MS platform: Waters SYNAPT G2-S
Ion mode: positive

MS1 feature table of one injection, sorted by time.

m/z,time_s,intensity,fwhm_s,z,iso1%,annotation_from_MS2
760.148,11,3.2e3,8,-,-,
1129.207,12,1.3e3,9,-,-,
258.254,21,1.1e3,8,-,-,
752.161,21,9.1e2,17,-,-,
980.181,22,2.4e3,23,1,97,
139.989,31,8.5e2,3,-,-,
538.113,32,9.1e2,1,-,-,
687.139,32,1.1e3,7,-,-,
1055.194,35,1.8e3,37,-,-,
980.181,39,2.3e3,35,-,-,
258.253,39,8.7e2,30,-,-,
947.191,43,9.3e2,4,1,32,
1056.180,45,9.2e2,7,-,-,
1057.196,46,9.2e2,6,-,-,
909.172,46,1.2e3,5,-,-,
1057.189,51,1.1e3,25,1,63,
355.035,59,8.6e2,11,-,-,
761.148,63,1.4e3,4,1,64,
1130.203,63,1.4e3,10,-,-,
1128.209,63,1.0e3,5,-,-,
1057.197,66,9.8e2,3,1,19,
1129.206,67,1.3e3,5,-,-,
687.133,72,1.5e3,25,-,-,
752.162,72,9.0e2,15,-,-,
536.113,72,1.8e3,30,-,-,
613.122,72,8.4e2,19,-,-,
835.154,72,1.2e3,8,-,-,
570.542,76,8.6e2,10,1,21,
762.144,76,9.7e2,14,-,-,
835.158,77,1.5e3,5,-,-,
761.152,78,1.2e3,4,-,-,
326.347,80,1.3e3,10,1,17,
1054.192,81,1.3e3,9,-,-,
537.113,81,9.7e2,20,-,-,
1056.186,82,1.1e3,4,-,-,
332.375,83,2.3e3,4,-,-,
687.140,86,9.9e2,6,-,-,
284.304,86,6.8e3,4,1,24,
907.171,86,2.4e3,5,-,-,
980.181,86,2.1e3,11,-,-,
348.292,86,1.4e3,3,1,37,
1055.193,87,1.3e3,10,-,-,
983.180,87,1.2e3,6,1,45,
751.158,87,1.9e3,12,-,-,
1056.194,87,1.3e3,10,1,70,
202.160,87,9.7e2,4,-,-,
286.283,87,8.9e2,3,-,-,
1054.193,88,1.4e3,6,-,-,
242.261,88,2.2e3,5,1,10,
214.232,89,4.5e3,4,1,15,
258.254,89,2.7e3,4,1,22,
149.012,89,1.7e3,9,-,-,
577.251,91,4.9e3,3,1,34,C33H35F2N2O5+
240.209,92,4.6e3,3,1,16,
182.173,92,3.7e3,4,1,15,
230.226,92,2.1e3,4,-,-,
343.262,92,1.5e3,4,1,26,
268.237,92,1.3e3,3,-,-,
400.303,92,1.0e3,3,-,-,
301.255,92,1.0e3,4,-,-,
982.188,92,1.1e3,1,-,-,
111.081,93,1.0e3,14,-,-,
759.156,94,9.0e2,2,-,-,
194.099,95,1.9e3,15,-,-,
595.259,98,3.2e3,6,1,41,
256.940,98,8.6e2,11,-,-,
139.989,99,1.2e3,5,-,-,
924.278,99,1.4e3,6,-,-,
1130.200,102,1.2e3,4,-,-,
980.181,103,1.8e3,10,-,-,
1055.193,105,1.5e3,10,-,-,
1129.215,108,1.2e3,4,-,-,
752.162,111,1.2e3,12,-,-,
751.159,113,2.1e3,45,-,-,
1129.204,114,1.4e3,27,-,-,
1131.202,114,9.4e2,22,-,-,
1130.204,115,1.5e3,13,-,-,
1128.203,115,1.3e3,31,-,-,
907.170,117,2.6e3,35,-,-,
908.169,118,2.7e3,20,-,-,
1057.192,118,1.4e3,24,-,-,
835.157,119,1.5e3,14,1,58,
758.147,119,6.7e3,145,1,73,
833.159,119,3.4e3,31,-,-,
1055.193,119,2.0e3,33,-,-,
906.169,119,3.1e3,84,-,-,
687.133,119,1.7e3,44,-,-,
762.146,119,1.1e3,17,1,44,
981.182,119,2.9e3,26,-,-,
980.181,120,2.7e3,23,-,-,
761.145,120,2.0e3,25,-,-,
242.261,120,1.4e3,29,-,-,
983.180,121,1.3e3,29,-,-,
910.165,121,1.1e3,7,-,-,
834.157,123,3.3e3,31,-,-,
258.254,123,1.0e3,10,-,-,
214.232,126,2.4e3,27,-,-,
835.147,128,1.2e3,7,-,-,
536.113,128,1.7e3,49,-,-,
909.169,128,1.3e3,20,-,-,
487.459,128,3.7e3,17,-,-,
686.134,128,3.6e3,135,-,-,
514.484,129,2.0e4,16,-,-,
332.299,129,1.6e4,2,1,21,
613.121,130,8.8e2,16,1,42,
515.488,131,6.7e3,18,1,21,
486.456,131,1.0e4,17,-,-,
459.430,131,5.6e3,18,1,19,
685.136,131,4.2e3,54,-,-,
1056.192,131,2.1e3,41,-,-,
1054.192,131,1.9e3,33,-,-,
281.024,131,9.4e2,19,-,-,
488.462,132,8.3e2,4,-,-,
458.427,132,1.6e4,16,-,-,
610.124,132,4.3e3,143,-,-,
832.158,132,4.2e3,104,-,-,
982.180,132,2.3e3,38,-,-,
570.542,132,1.1e3,16,-,-,
684.135,134,6.5e3,143,-,-,
402.370,134,9.5e2,16,-,-,
760.145,134,4.1e3,89,-,-,
355.035,134,1.1e3,3,1,33,
112.885,135,1.4e3,51,-,-,
537.113,135,1.2e3,18,-,-,
1130.206,136,1.2e3,8,-,-,
326.346,136,2.5e3,12,1,34,
611.125,136,2.4e3,119,-,-,
550.575,138,1.8e3,27,1,45,
388.356,141,9.4e2,15,-,-,
360.328,141,1.0e5,28,-,-,
688.130,141,9.8e2,2,-,-,
268.274,141,1.7e3,16,1,27,
361.331,143,2.5e4,30,1,11,
332.299,143,5.6e5,39,-,-,
115.947,143,1.0e3,25,-,-,
334.305,145,1.2e4,28,1,9,
332.375,145,1.1e4,14,-,-,
835.166,145,9.3e2,3,-,-,
332.956,145,8.6e2,2,-,-,
333.302,146,1.3e5,38,-,-,
240.245,147,7.6e3,41,1,21,
1056.196,147,1.0e3,6,-,-,
983.180,147,8.6e2,9,1,75,
304.270,147,6.9e4,25,1,19,
332.326,147,1.8e3,16,-,-,
212.217,148,1.4e3,18,-,-,
306.277,152,1.6e3,21,-,-,
688.136,153,9.0e2,2,-,-,
1129.205,153,1.2e3,6,-,-,
284.303,155,5.4e3,29,1,29,
348.292,156,1.0e3,22,-,-,
612.122,157,1.9e3,87,-,-,
538.112,161,1.0e3,8,-,-,
281.023,161,9.2e2,3,-,-,
149.012,162,1.4e3,142,-,-,
1131.204,171,9.0e2,10,-,-,
981.181,171,1.7e3,12,-,-,
355.035,172,8.7e2,9,-,-,
1057.201,174,9.3e2,3,-,-,
1054.193,175,1.8e3,77,-,-,
1129.213,176,1.1e3,5,-,-,
909.168,183,1.2e3,21,-,-,
1129.204,185,1.3e3,16,-,-,
1055.194,185,1.6e3,12,-,-,
835.156,186,1.3e3,58,-,-,
983.176,194,9.8e2,9,-,-,
1128.207,195,8.6e2,8,-,-,
1130.201,195,1.1e3,8,-,-,
537.113,195,1.1e3,26,-,-,
1128.192,198,9.2e2,1,-,-,
1130.203,199,1.2e3,14,-,-,
980.181,199,2.2e3,61,-,-,
1056.192,199,1.7e3,29,-,-,
761.145,199,1.6e3,28,-,-,
242.260,199,1.0e3,29,-,-,
1055.194,202,1.6e3,28,-,-,
909.165,203,1.2e3,18,-,-,
751.163,204,1.2e3,6,-,-,
1128.214,208,8.7e2,2,-,-,
981.182,208,2.1e3,64,-,-,
983.181,208,1.2e3,23,-,-,
752.162,209,9.2e2,16,-,-,
908.178,210,1.2e3,3,-,-,
1128.201,213,1.0e3,9,1,89,
1057.189,213,9.9e2,5,1,62,
182.173,216,1.7e3,20,-,-,
762.141,219,8.4e2,4,-,-,
1131.201,225,8.6e2,6,-,-,
909.167,226,1.1e3,12,1,31,
1128.197,226,9.2e2,3,1,102,
230.226,226,8.5e2,5,-,-,
761.145,226,1.8e3,21,1,41,
1056.197,226,1.2e3,2,1,82,
281.023,228,9.2e2,19,-,-,
751.159,228,1.7e3,35,-,-,
306.277,236,1.1e3,29,-,-,
909.168,236,1.2e3,24,1,32,
687.134,236,1.5e3,15,-,-,
1128.204,237,9.3e2,24,-,-,
242.260,238,9.9e2,3,-,-,
